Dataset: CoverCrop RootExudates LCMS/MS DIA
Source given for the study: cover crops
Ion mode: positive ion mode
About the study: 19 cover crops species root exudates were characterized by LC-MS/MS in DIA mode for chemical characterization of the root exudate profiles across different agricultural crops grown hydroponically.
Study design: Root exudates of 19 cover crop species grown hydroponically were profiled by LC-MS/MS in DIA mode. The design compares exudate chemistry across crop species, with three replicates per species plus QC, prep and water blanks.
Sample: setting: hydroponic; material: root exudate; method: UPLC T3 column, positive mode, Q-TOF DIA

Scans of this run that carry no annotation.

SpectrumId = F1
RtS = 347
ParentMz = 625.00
Mass | RA
:--- | :---
77.039 | 14
105.034 | 66
112.112 | 49
123.081 | 25
315.180 | 16
410.112 | 19
413.121 | 100
414.124 | 19
439.356 | 20
457.367 | 13

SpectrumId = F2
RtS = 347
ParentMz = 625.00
Mass | RA
:--- | :---
105.034 | 75
112.112 | 60
123.081 | 33
315.180 | 19
410.112 | 19
413.121 | 100
414.124 | 20
421.345 | 19
439.356 | 42
457.366 | 31

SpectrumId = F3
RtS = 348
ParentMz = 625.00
Mass | RA
:--- | :---
105.034 | 87
112.112 | 92
115.055 | 28
123.081 | 54
413.121 | 100
421.347 | 49
439.357 | 95
440.360 | 28
457.367 | 78
615.387 | 37

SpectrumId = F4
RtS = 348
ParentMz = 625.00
Mass | RA
:--- | :---
105.034 | 47
112.112 | 94
123.081 | 52
413.121 | 50
421.346 | 50
439.356 | 100
440.361 | 30
457.367 | 84
597.377 | 30
615.389 | 37

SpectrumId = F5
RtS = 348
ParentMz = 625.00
Mass | RA
:--- | :---
105.034 | 29
112.112 | 100
115.055 | 28
123.081 | 59
303.205 | 28
421.345 | 45
439.356 | 98
457.367 | 77
519.277 | 31
615.387 | 34

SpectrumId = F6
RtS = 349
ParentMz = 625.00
Mass | RA
:--- | :---
112.112 | 100
115.054 | 28
123.081 | 57
221.127 | 34
303.207 | 39
421.346 | 34
439.357 | 62
457.367 | 57
604.335 | 34
615.387 | 27

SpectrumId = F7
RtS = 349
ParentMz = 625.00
Mass | RA
:--- | :---
112.112 | 100
115.054 | 26
123.081 | 59
128.063 | 26
221.127 | 33
222.129 | 30
303.206 | 43
439.356 | 40
457.367 | 34
604.333 | 48

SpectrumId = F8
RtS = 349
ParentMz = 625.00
Mass | RA
:--- | :---
112.112 | 100
115.055 | 28
123.081 | 57
135.082 | 28
221.126 | 37
222.130 | 34
303.207 | 48
365.193 | 26
604.334 | 56
604.837 | 29

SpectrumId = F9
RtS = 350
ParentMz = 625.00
Mass | RA
:--- | :---
112.112 | 100
115.055 | 28
123.081 | 57
135.081 | 28
221.127 | 28
222.127 | 25
244.207 | 33
303.208 | 34
359.270 | 31
604.335 | 45

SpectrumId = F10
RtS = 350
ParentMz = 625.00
Mass | RA
:--- | :---
112.112 | 100
115.055 | 26
121.101 | 25
123.081 | 54
128.063 | 26
135.081 | 29
244.206 | 36
359.269 | 40
365.193 | 29
604.337 | 30

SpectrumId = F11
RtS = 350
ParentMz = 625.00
Mass | RA
:--- | :---
91.055 | 25
112.112 | 100
115.055 | 27
123.081 | 54
128.063 | 26
135.081 | 26
240.175 | 31
244.206 | 33
293.173 | 28
359.270 | 43

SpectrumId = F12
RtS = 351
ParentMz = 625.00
Mass | RA
:--- | :---
91.055 | 27
112.112 | 100
115.055 | 30
123.081 | 52
128.063 | 28
240.174 | 36
244.206 | 30
293.173 | 36
359.269 | 35
365.193 | 28

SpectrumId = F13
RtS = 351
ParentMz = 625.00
Mass | RA
:--- | :---
91.055 | 25
112.112 | 100
115.054 | 26
121.100 | 24
123.081 | 57
128.063 | 25
235.132 | 26
240.175 | 32
293.172 | 41
309.169 | 30

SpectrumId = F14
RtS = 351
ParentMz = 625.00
Mass | RA
:--- | :---
91.055 | 26
112.112 | 100
115.055 | 28
123.081 | 56
128.063 | 26
135.082 | 25
240.176 | 34
293.173 | 43
309.168 | 35
365.194 | 24

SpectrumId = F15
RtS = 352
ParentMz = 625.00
Mass | RA
:--- | :---
109.066 | 26
112.112 | 100
115.055 | 29
123.081 | 55
128.063 | 27
235.132 | 26
240.175 | 30
293.172 | 39
309.168 | 38
379.208 | 30

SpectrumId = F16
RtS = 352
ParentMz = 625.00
Mass | RA
:--- | :---
91.055 | 24
112.112 | 100
115.055 | 28
119.086 | 26
121.100 | 25
123.081 | 60
240.176 | 26
293.173 | 30
309.169 | 33
379.210 | 29

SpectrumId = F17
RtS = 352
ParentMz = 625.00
Mass | RA
:--- | :---
112.112 | 100
115.055 | 26
119.086 | 26
123.081 | 55
128.063 | 27
240.175 | 25
379.209 | 25
437.340 | 37
454.351 | 32
455.353 | 25

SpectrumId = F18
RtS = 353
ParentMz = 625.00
Mass | RA
:--- | :---
112.112 | 100
115.055 | 26
119.086 | 26
123.081 | 54
240.175 | 31
321.168 | 29
379.209 | 26
437.341 | 46
454.351 | 33
455.352 | 30

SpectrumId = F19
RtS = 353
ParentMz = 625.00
Mass | RA
:--- | :---
112.112 | 100
123.081 | 56
128.062 | 26
133.098 | 27
240.175 | 35
261.232 | 32
321.169 | 27
423.362 | 60
437.341 | 42
438.324 | 29

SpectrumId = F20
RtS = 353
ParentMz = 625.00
Mass | RA
:--- | :---
97.074 | 26
112.112 | 92
123.081 | 48
240.175 | 29
261.232 | 41
321.168 | 28
423.361 | 100
424.365 | 29
438.324 | 27
599.393 | 24

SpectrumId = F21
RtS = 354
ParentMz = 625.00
Mass | RA
:--- | :---
97.074 | 28
105.034 | 39
112.112 | 78
123.081 | 41
233.094 | 29
261.233 | 52
413.121 | 30
423.362 | 100
424.365 | 28
599.393 | 26

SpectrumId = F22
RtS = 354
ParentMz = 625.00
Mass | RA
:--- | :---
97.075 | 36
105.034 | 65
112.112 | 78
123.081 | 40
146.061 | 39
233.092 | 37
261.233 | 66
413.121 | 64
414.165 | 36
423.361 | 100

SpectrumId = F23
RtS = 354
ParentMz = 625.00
Mass | RA
:--- | :---
97.075 | 44
105.034 | 88
112.112 | 68
123.080 | 36
146.061 | 44
179.154 | 35
233.093 | 38
261.233 | 76
413.121 | 100
423.362 | 73

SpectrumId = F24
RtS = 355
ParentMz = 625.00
Mass | RA
:--- | :---
97.075 | 30
105.034 | 89
112.112 | 58
123.081 | 31
146.061 | 42
203.082 | 36
261.233 | 63
291.084 | 32
413.121 | 100
423.362 | 31

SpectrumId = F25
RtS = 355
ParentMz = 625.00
Mass | RA
:--- | :---
97.075 | 29
105.034 | 84
112.112 | 66
123.081 | 35
146.060 | 42
203.082 | 50
261.233 | 55
291.084 | 32
413.121 | 100
609.292 | 28

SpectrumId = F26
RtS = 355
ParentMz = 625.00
Mass | RA
:--- | :---
97.073 | 33
105.034 | 87
112.112 | 100
123.081 | 51
146.061 | 45
203.082 | 59
261.233 | 53
291.084 | 32
413.121 | 89
609.293 | 36

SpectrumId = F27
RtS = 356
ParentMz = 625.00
Mass | RA
:--- | :---
91.054 | 24
105.034 | 43
112.113 | 100
115.055 | 25
119.085 | 24
123.081 | 47
146.060 | 26
203.082 | 38
321.168 | 29
413.122 | 43

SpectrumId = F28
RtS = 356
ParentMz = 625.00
Mass | RA
:--- | :---
91.054 | 22
112.112 | 100
115.055 | 27
119.086 | 22
123.081 | 52
128.063 | 23
321.168 | 32
389.250 | 23
423.361 | 29
557.164 | 21

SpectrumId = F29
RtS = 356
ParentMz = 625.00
Mass | RA
:--- | :---
91.055 | 24
112.112 | 100
115.055 | 25
119.086 | 24
123.081 | 52
240.174 | 23
321.168 | 36
389.250 | 23
423.362 | 40
557.163 | 27

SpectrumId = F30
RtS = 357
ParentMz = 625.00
Mass | RA
:--- | :---
112.112 | 100
115.055 | 22
119.086 | 23
123.081 | 52
233.153 | 21
240.175 | 24
321.168 | 37
389.251 | 30
423.361 | 38
557.163 | 39

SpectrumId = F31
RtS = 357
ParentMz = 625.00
Mass | RA
:--- | :---
112.112 | 100
115.054 | 23
123.081 | 52
128.063 | 22
233.151 | 22
240.173 | 22
321.168 | 39
389.251 | 35
423.361 | 27
557.162 | 48

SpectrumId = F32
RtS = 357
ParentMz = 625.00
Mass | RA
:--- | :---
112.112 | 100
115.055 | 21
119.086 | 20
123.081 | 50
128.063 | 20
233.152 | 21
240.175 | 23
321.168 | 36
389.251 | 43
557.163 | 44

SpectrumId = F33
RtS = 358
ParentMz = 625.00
Mass | RA
:--- | :---
105.070 | 20
112.112 | 100
119.086 | 20
123.081 | 48
137.096 | 20
240.175 | 21
254.190 | 23
321.168 | 34
389.252 | 51
557.165 | 29

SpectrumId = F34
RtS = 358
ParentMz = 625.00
Mass | RA
:--- | :---
112.112 | 100
115.055 | 23
123.080 | 46
244.206 | 23
254.191 | 27
321.168 | 31
389.251 | 56
455.351 | 24
525.356 | 40
543.367 | 27

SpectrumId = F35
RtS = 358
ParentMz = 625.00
Mass | RA
:--- | :---
112.112 | 100
119.086 | 24
123.081 | 47
321.168 | 26
389.251 | 57
421.346 | 34
439.357 | 26
525.357 | 66
526.360 | 24
543.367 | 50

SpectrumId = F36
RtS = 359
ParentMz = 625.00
Mass | RA
:--- | :---
112.112 | 100
119.086 | 24
123.081 | 47
389.251 | 66
421.346 | 48
439.356 | 32
525.355 | 86
526.360 | 31
543.367 | 68
544.369 | 24

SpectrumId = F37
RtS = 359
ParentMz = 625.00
Mass | RA
:--- | :---
112.112 | 100
115.054 | 26
123.081 | 46
389.251 | 84
421.346 | 50
439.356 | 34
507.344 | 24
525.356 | 95
526.359 | 30
543.367 | 69

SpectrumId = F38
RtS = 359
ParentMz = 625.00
Mass | RA
:--- | :---
112.112 | 88
115.055 | 21
123.081 | 41
389.251 | 100
390.254 | 23
421.346 | 40
439.356 | 24
525.356 | 67
526.359 | 22
543.367 | 48

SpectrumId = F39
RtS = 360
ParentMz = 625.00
Mass | RA
:--- | :---
112.112 | 69
115.055 | 17
119.086 | 17
123.081 | 32
252.174 | 16
389.252 | 100
390.256 | 21
421.345 | 18
525.356 | 33
543.367 | 24

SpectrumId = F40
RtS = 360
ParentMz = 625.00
Mass | RA
:--- | :---
91.055 | 14
112.112 | 60
115.054 | 13
123.081 | 26
135.082 | 14
252.175 | 15
295.188 | 13
389.251 | 100
390.254 | 19
525.357 | 14

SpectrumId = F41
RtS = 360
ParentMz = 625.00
Mass | RA
:--- | :---
112.112 | 55
115.055 | 12
119.085 | 11
123.081 | 24
128.062 | 12
135.081 | 13
252.174 | 13
295.188 | 12
389.251 | 100
390.254 | 20

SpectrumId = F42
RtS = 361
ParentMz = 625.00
Mass | RA
:--- | :---
112.112 | 49
123.081 | 24
135.081 | 12
233.093 | 15
244.207 | 11
252.175 | 12
389.251 | 100
390.255 | 22
414.166 | 16
528.351 | 12

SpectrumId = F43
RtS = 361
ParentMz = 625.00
Mass | RA
:--- | :---
112.112 | 43
115.055 | 10
123.081 | 20
135.081 | 11
146.060 | 18
233.093 | 30
389.251 | 100
390.255 | 20
408.310 | 14
414.166 | 36

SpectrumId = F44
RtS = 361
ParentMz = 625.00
Mass | RA
:--- | :---
112.112 | 38
123.081 | 16
146.060 | 26
233.092 | 41
242.212 | 11
389.251 | 100
390.254 | 20
408.311 | 27
414.166 | 52
415.170 | 12

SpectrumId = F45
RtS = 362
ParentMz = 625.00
Mass | RA
:--- | :---
112.112 | 34
123.081 | 15
146.061 | 29
233.092 | 46
242.210 | 13
389.251 | 100
390.255 | 20
408.310 | 43
414.166 | 59
415.169 | 13

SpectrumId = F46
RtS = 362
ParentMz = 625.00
Mass | RA
:--- | :---
112.112 | 34
123.081 | 14
146.061 | 25
233.093 | 39
242.211 | 14
389.251 | 100
390.255 | 20
408.311 | 50
409.314 | 12
414.166 | 50

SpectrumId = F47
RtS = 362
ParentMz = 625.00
Mass | RA
:--- | :---
112.112 | 33
123.081 | 14
146.061 | 15
233.093 | 24
242.211 | 12
389.251 | 100
390.256 | 21
408.311 | 43
414.166 | 33
601.190 | 24

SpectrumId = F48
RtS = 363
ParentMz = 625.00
Mass | RA
:--- | :---
112.112 | 31
123.081 | 14
233.093 | 12
242.211 | 11
335.183 | 10
389.251 | 100
390.255 | 20
408.311 | 26
414.167 | 16
601.189 | 34

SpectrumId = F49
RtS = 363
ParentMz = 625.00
Mass | RA
:--- | :---
112.112 | 32
123.081 | 12
135.081 | 8
242.211 | 11
335.183 | 8
389.251 | 100
390.254 | 20
408.310 | 12
601.189 | 45
602.193 | 12

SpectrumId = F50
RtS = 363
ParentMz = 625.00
Mass | RA
:--- | :---
112.112 | 31
123.081 | 12
135.081 | 7
242.210 | 10
335.182 | 6
389.251 | 100
390.254 | 19
428.337 | 7
601.189 | 58
602.193 | 17

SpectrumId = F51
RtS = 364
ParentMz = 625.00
Mass | RA
:--- | :---
112.112 | 31
115.055 | 6
123.081 | 11
242.210 | 10
254.191 | 7
389.251 | 100
390.254 | 19
427.265 | 7
601.189 | 70
602.193 | 20

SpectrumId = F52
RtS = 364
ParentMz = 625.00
Mass | RA
:--- | :---
112.112 | 35
123.081 | 13
242.211 | 10
254.191 | 9
389.251 | 100
390.254 | 20
427.266 | 10
428.336 | 7
601.189 | 79
602.193 | 22

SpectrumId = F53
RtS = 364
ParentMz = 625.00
Mass | RA
:--- | :---
112.112 | 41
123.081 | 15
242.211 | 12
254.190 | 10
389.251 | 100
390.255 | 21
427.266 | 15
428.337 | 8
601.189 | 67
602.193 | 18

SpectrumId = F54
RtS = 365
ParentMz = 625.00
Mass | RA
:--- | :---
112.113 | 47
115.055 | 8
123.081 | 18
242.210 | 12
254.190 | 10
389.250 | 100
390.254 | 20
427.266 | 17
601.189 | 43
602.194 | 11

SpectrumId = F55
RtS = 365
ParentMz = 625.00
Mass | RA
:--- | :---
112.112 | 51
119.086 | 9
123.081 | 19
242.210 | 13
389.251 | 100
390.254 | 20
427.266 | 17
428.337 | 9
437.337 | 13
601.189 | 21

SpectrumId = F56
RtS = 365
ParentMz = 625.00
Mass | RA
:--- | :---
112.112 | 58
121.100 | 10
123.081 | 20
222.127 | 10
242.211 | 14
389.251 | 100
390.254 | 19
423.362 | 16
427.267 | 12
437.337 | 21

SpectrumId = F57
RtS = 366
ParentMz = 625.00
Mass | RA
:--- | :---
91.055 | 12
112.112 | 74
123.081 | 26
242.210 | 16
256.205 | 12
389.251 | 100
390.254 | 20
423.362 | 38
424.364 | 12
437.337 | 26

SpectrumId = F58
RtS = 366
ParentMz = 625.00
Mass | RA
:--- | :---
112.112 | 92
115.055 | 16
123.081 | 36
242.210 | 23
389.251 | 100
390.254 | 21
423.362 | 63
424.364 | 19
437.337 | 30
581.383 | 17

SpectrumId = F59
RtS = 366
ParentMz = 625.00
Mass | RA
:--- | :---
112.112 | 100
123.081 | 34
135.081 | 17
242.210 | 23
389.251 | 80
390.255 | 18
423.362 | 63
428.336 | 17
437.337 | 28
441.209 | 19

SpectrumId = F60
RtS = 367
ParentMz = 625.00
Mass | RA
:--- | :---
112.112 | 100
115.055 | 17
119.086 | 16
123.081 | 35
135.081 | 19
242.210 | 22
389.251 | 59
423.362 | 52
437.337 | 27
441.209 | 19
